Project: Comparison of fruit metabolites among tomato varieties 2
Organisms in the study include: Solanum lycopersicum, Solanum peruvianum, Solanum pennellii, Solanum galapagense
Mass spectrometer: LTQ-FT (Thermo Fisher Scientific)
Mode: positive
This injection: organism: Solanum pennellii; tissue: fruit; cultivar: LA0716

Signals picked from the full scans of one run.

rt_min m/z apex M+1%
34.92 1012.532 2.7e4 114
34.92 828.433 1.9e4 -
34.95 142.098 4.3e4 -
35.02 198.185 1.2e4 -
35.05 236.184 7.2e4 -
35.05 266.233 6.6e4 -
35.05 308.001 1.7e4 -
35.05 419.316 1.5e4 -
35.08 380.033 1.7e5 -
35.08 540.614 9.2e4 78
35.08 377.043 8.8e4 -
35.08 379.040 7.9e4 -
35.08 469.355 3.8e4 28
35.08 1118.730 3.5e4 79
35.08 1102.707 3.3e4 -
35.08 610.274 3.3e4 -
35.08 1139.659 3.0e4 -
35.08 380.028 2.8e4 -
35.08 810.900 2.4e4 -
35.08 783.556 2.0e4 -
35.08 309.998 1.7e4 -
35.08 540.604 1.6e4 81
35.08 382.030 1.6e4 -
35.08 810.885 1.3e4 -
35.08 239.212 1.2e4 -
35.14 780.559 1.4e5 48
35.14 1123.687 2.9e4 -
35.17 1101.705 4.4e4 -
35.17 142.098 3.7e4 -
35.17 1140.661 1.7e4 -
35.17 1103.708 1.4e4 -
35.17 267.236 1.2e4 -
35.20 376.035 8.8e4 -
35.20 253.086 4.2e4 -
35.20 811.403 1.2e4 -
35.22 235.179 5.4e4 20
35.22 540.940 1.2e4 -
35.25 236.184 7.5e4 -
35.25 380.029 2.7e4 -
35.25 607.350 2.7e4 -
35.28 382.030 1.4e4 -
35.28 731.545 1.2e4 -
35.31 476.279 5.9e4 -
35.31 283.624 3.5e4 -
35.31 427.195 2.0e4 -
35.34 443.170 3.6e4 -
35.34 880.491 3.5e4 -
35.34 828.895 2.8e4 -
35.34 388.201 2.4e4 -
35.34 1235.611 2.0e4 -
35.34 737.418 1.6e4 -
35.34 249.204 1.1e4 -
35.37 303.145 1.4e5 13
35.37 832.414 1.0e5 -
35.37 854.484 8.7e4 33
35.37 840.469 8.1e4 -
35.37 828.398 6.9e4 124
35.37 810.387 3.3e4 -
35.37 791.413 2.0e4 -
35.37 827.486 1.5e4 -
35.40 809.396 1.7e5 66
35.40 809.450 1.2e5 51
35.40 826.470 8.9e4 40
35.40 387.215 1.5e4 -
35.43 450.275 3.1e4 -
35.47 854.490 9.5e4 -
35.47 840.477 9.5e4 28
35.47 809.378 8.2e4 -
35.47 1013.508 8.0e4 56
35.47 773.408 7.2e4 38
35.47 836.391 5.9e4 89
35.47 626.296 5.7e4 61
35.47 831.395 4.8e4 -
35.47 283.625 3.7e4 -
35.47 1012.536 3.5e4 -
35.47 831.377 3.4e4 -
35.47 427.199 2.6e4 -
35.47 634.283 2.4e4 -
35.47 847.352 2.0e4 -
35.47 820.414 1.8e4 112
35.47 1013.454 1.7e4 -
35.47 422.248 1.5e4 -
35.47 826.378 1.5e4 -
35.50 1030.516 5.7e4 118
35.50 781.572 3.8e4 -
35.50 826.484 3.4e4 -
35.50 809.097 1.4e4 -
35.53 380.036 1.3e5 -
35.53 826.504 1.5e4 -
35.56 1013.040 3.5e4 -
35.56 782.244 1.5e4 -
35.59 840.464 5.4e4 48
35.59 423.243 3.3e4 -
35.59 675.352 2.0e4 89
35.63 249.207 4.8e4 -
35.63 376.043 4.2e4 -
35.63 142.098 3.8e4 -
35.63 381.036 2.1e4 -
35.63 382.029 1.2e4 -
35.66 266.233 5.1e4 -
35.66 317.160 3.1e4 -
35.66 1014.493 2.5e4 -
35.66 309.998 2.0e4 -
35.69 607.349 6.2e4 31
35.69 235.183 4.7e4 -
35.76 660.399 3.1e4 -
35.76 541.282 3.0e4 -
35.76 271.188 1.6e4 -
35.79 625.361 5.8e4 37
35.79 381.036 3.1e4 -
35.79 1495.755 1.3e4 -
35.82 540.613 1.0e5 -
35.82 469.355 4.3e4 -
35.82 249.206 4.2e4 -
35.82 781.542 1.4e4 -
35.85 782.588 2.2e4 -
35.91 266.233 5.2e4 -
35.91 810.900 3.1e4 -
35.91 308.001 1.8e4 -
35.94 518.317 3.3e4 -
35.94 239.212 1.5e4 -
35.96 818.414 1.5e4 84
35.99 470.358 1.3e4 -
36.02 810.885 1.7e4 -
36.08 783.555 2.3e4 -
36.08 419.316 1.4e4 -
36.08 419.228 1.1e4 -
36.11 401.218 4.4e4 -
36.11 436.255 2.8e4 -
36.14 327.006 2.5e4 -
36.14 308.001 1.6e4 -
36.17 399.202 2.7e4 -
36.17 331.002 1.9e4 -
36.17 382.030 1.6e4 -
36.22 143.118 1.2e4 -
36.25 327.009 1.3e5 9
36.25 331.003 3.9e4 -
36.25 381.036 2.5e4 -
36.25 239.212 1.4e4 -
36.25 1495.765 1.3e4 -
36.28 266.233 4.3e4 -
36.28 783.555 2.5e4 -
36.28 468.309 2.0e4 -
36.30 637.360 2.1e4 -
36.36 308.001 1.5e4 -
36.39 540.948 8.6e4 -
36.44 610.274 3.3e4 13
36.44 740.525 1.3e4 -
36.47 758.572 1.1e4 -
36.50 730.541 3.4e4 -
36.50 810.385 1.3e4 -
36.53 811.922 3.1e4 -
36.53 253.086 2.6e4 -
36.53 610.296 1.4e4 -
36.53 317.159 1.4e4 -
36.56 236.184 8.1e4 -
36.56 308.001 1.8e4 -
36.59 381.036 2.8e4 -
36.59 1120.733 1.2e4 -
36.61 266.233 4.5e4 -
36.61 518.317 3.9e4 28
36.61 142.098 2.6e4 -
36.61 518.333 1.7e4 -
36.61 1141.664 1.4e4 -
36.64 680.356 1.8e4 -
36.64 523.259 1.3e4 -
36.67 317.160 7.2e4 -
36.70 840.463 1.2e4 -
36.73 315.090 6.1e4 -
36.73 290.631 2.5e4 -
36.73 1200.795 2.0e4 -
36.73 796.261 1.9e4 -
36.73 783.591 1.7e4 -
36.73 840.501 1.3e4 -
36.73 1125.689 1.2e4 -
36.73 419.229 1.2e4 -
36.76 315.084 1.1e5 16
36.76 401.213 5.1e4 24
36.76 405.250 3.0e4 -
36.76 436.249 2.8e4 31
36.76 794.264 2.4e4 -
36.76 680.023 2.2e4 -
36.76 457.185 2.1e4 -
36.76 441.211 1.4e4 -
36.79 875.411 1.4e5 43
36.79 859.436 8.7e4 36
36.79 837.453 6.7e4 40
36.79 868.493 4.0e4 36
36.79 1019.531 2.4e4 141
36.79 733.310 1.6e4 -
36.82 1027.510 5.9e4 61
36.82 882.511 2.6e4 51
36.82 401.223 1.7e4 -
36.82 875.384 1.4e4 -
36.82 436.261 1.3e4 -
36.85 290.631 3.3e4 -
36.85 142.098 3.1e4 -
36.85 253.086 2.2e4 -
36.85 303.145 2.2e4 -
36.85 653.403 2.1e4 -
36.88 382.030 1.6e4 -
36.88 143.118 1.2e4 -
36.91 782.552 5.2e4 -
36.91 378.039 4.7e4 14
36.91 649.360 1.9e4 -
36.91 275.201 1.4e4 -
36.91 784.595 1.3e4 -
36.97 308.001 2.1e4 -
36.97 673.482 1.4e4 -
37.00 387.238 4.9e4 -
37.00 780.539 2.6e4 -
37.00 740.525 1.5e4 -
37.00 239.212 1.2e4 -
37.03 810.399 3.1e4 -
37.03 1103.708 1.2e4 -
37.06 540.939 1.4e4 61
37.08 266.233 4.2e4 -
37.08 510.464 2.5e4 -
37.08 731.543 1.7e4 -
37.08 835.537 1.7e4 -
37.08 755.570 1.3e4 -
37.08 810.380 1.2e4 115
37.11 478.287 7.2e4 24
37.11 387.202 2.8e4 -
37.11 309.998 2.1e4 -
37.16 236.184 7.7e4 -
37.16 266.233 3.8e4 -
37.16 1119.732 3.0e4 -
37.16 818.415 1.3e4 -
37.16 784.560 1.3e4 -
37.19 783.592 1.4e4 -
37.19 428.265 1.4e4 -
37.19 1013.524 1.3e4 -
37.19 239.212 1.3e4 -
37.22 405.249 4.8e4 -
37.22 1102.825 2.1e4 -
37.22 773.555 1.4e4 -
37.24 811.402 1.2e4 -
37.27 419.229 3.2e4 -
37.27 541.283 2.4e4 -
37.27 309.998 1.9e4 -
37.30 780.557 1.8e5 -
37.30 346.100 4.5e4 -
37.30 266.233 3.5e4 -
37.33 382.030 1.7e4 -
37.35 953.376 4.6e4 35
37.38 284.332 3.9e4 -
37.38 523.259 3.2e4 -
37.38 345.104 1.6e4 -
37.41 345.094 8.5e4 -
37.41 1020.033 3.5e4 -
37.44 387.239 7.1e4 -
37.44 317.160 5.0e4 -
37.44 345.101 4.6e4 -
37.44 303.145 2.3e4 -
37.44 735.402 1.5e4 -
37.47 875.413 1.2e5 38
37.47 1027.512 6.7e4 62
37.47 868.495 5.6e4 36
37.47 855.445 2.2e4 -
37.47 441.212 1.5e4 -
37.50 401.213 9.1e4 18
37.50 823.475 9.1e4 42
37.50 854.456 8.4e4 45
37.50 840.502 5.9e4 30
37.50 882.513 2.8e4 58
37.50 436.249 2.8e4 -
37.50 1019.532 2.4e4 96
37.50 796.261 2.2e4 -
37.50 680.023 2.0e4 -
37.50 457.186 1.9e4 -
37.50 854.515 1.8e4 -
37.50 647.317 1.8e4 -
37.50 859.413 1.7e4 -
37.50 680.692 1.6e4 -
37.54 290.631 3.3e4 -
37.54 436.261 1.7e4 -
37.57 540.951 3.9e4 -
37.63 266.233 4.0e4 -
37.63 288.254 3.7e4 -
37.63 249.206 3.5e4 -
37.66 781.560 8.9e4 -
37.66 772.553 2.9e4 -
37.66 253.086 2.2e4 -
37.66 1103.708 1.7e4 -
37.66 779.546 1.5e4 -
37.69 308.001 2.1e4 -
37.69 610.296 1.6e4 -
37.71 811.421 8.9e4 -
37.71 783.592 1.5e4 -
37.71 774.569 1.3e4 -
37.74 381.036 2.4e4 -
37.74 607.267 1.3e4 -
37.77 405.249 2.2e4 -
37.79 478.287 7.4e4 21
37.79 782.541 3.8e4 -
37.84 540.939 1.2e4 80
37.87 540.948 7.2e4 -
37.87 382.030 1.8e4 -
37.87 239.212 1.8e4 -
37.87 343.267 1.3e4 -
37.90 379.039 8.4e4 10
37.90 810.437 1.2e4 -
37.90 143.118 1.2e4 -
37.98 523.258 2.7e4 -
37.98 299.149 2.0e4 -
37.98 253.086 1.7e4 -
37.98 790.226 1.4e4 -
37.98 792.224 1.2e4 -
38.01 415.207 7.1e4 31
38.01 1196.784 3.9e4 55
38.01 502.281 3.8e4 -
38.01 432.233 3.7e4 -
38.01 649.388 2.5e4 -
38.01 516.297 2.1e4 -
38.01 846.425 1.9e4 -
38.01 446.255 1.9e4 -
38.01 460.271 1.7e4 -
38.01 432.244 1.6e4 -
38.01 143.118 1.2e4 -
38.04 846.447 1.5e5 47
38.04 790.247 1.3e5 33
38.04 1023.491 1.2e5 56
38.04 867.376 4.5e4 55
38.04 358.369 2.2e4 -
38.06 453.170 1.7e4 -
38.09 235.179 6.0e4 -
38.12 428.266 1.7e4 -
38.15 405.250 9.2e4 18
38.15 405.244 1.6e4 -
38.17 387.238 3.6e4 -
38.27 515.323 9.3e4 25
38.27 236.184 8.4e4 -
38.27 497.312 5.4e4 28
38.27 532.350 3.3e4 -
38.27 515.315 1.9e4 -
38.30 353.269 2.0e4 -
38.30 783.591 1.6e4 -
38.32 782.552 6.1e4 -
38.32 142.098 2.7e4 -
38.35 540.604 1.6e4 -
38.35 379.035 1.5e4 -
38.35 810.885 1.1e4 -
38.39 377.042 9.2e4 -
38.39 266.233 3.7e4 -
38.39 1119.733 3.3e4 -
38.39 809.492 2.8e4 -
38.39 401.218 1.8e4 -
38.39 283.641 1.7e4 -
38.39 740.526 1.3e4 -
38.39 781.541 1.2e4 -
38.42 609.270 9.3e4 35
38.42 1102.706 3.9e4 -
38.42 381.036 2.4e4 -
38.42 419.317 1.7e4 -
38.42 1012.543 1.4e4 113
38.42 469.348 1.1e4 -
38.45 236.184 7.5e4 -
38.45 609.300 1.8e4 -
38.45 382.029 1.5e4 -
38.45 1141.662 1.2e4 -
38.45 714.509 1.1e4 -
38.51 142.098 2.5e4 -
38.51 836.541 1.2e4 -
38.54 249.206 3.4e4 -
38.54 540.939 1.5e4 -
38.54 610.296 1.4e4 -
38.54 818.917 1.3e4 -
38.54 934.650 1.2e4 -
38.57 405.249 4.4e4 -
38.60 308.001 2.0e4 -
38.60 382.030 1.6e4 -
38.63 869.492 2.5e4 -
38.66 415.234 5.2e4 -
38.66 450.271 3.3e4 -
38.66 1041.522 2.4e4 50
38.66 882.510 2.1e4 76
38.68 782.552 6.2e4 -
38.68 266.233 3.1e4 -
38.68 381.036 2.6e4 -
38.68 744.556 1.3e4 -
38.71 249.206 3.1e4 -
38.71 773.556 1.4e4 -
38.74 258.207 6.8e4 22
38.76 299.234 1.2e5 19
38.76 1120.735 1.3e4 -
38.79 520.333 1.2e5 24
38.82 299.233 1.4e5 16
38.82 258.207 1.1e5 13
38.82 457.281 1.1e5 27
38.82 654.374 6.8e4 29
38.82 473.276 3.4e4 -
38.82 475.292 3.0e4 -
38.82 1156.684 1.9e4 -
38.84 387.239 3.0e4 -
38.84 457.274 2.3e4 -
38.84 382.030 1.7e4 -
38.87 1101.661 1.1e4 -
38.89 266.233 3.6e4 -
38.89 249.206 3.0e4 -
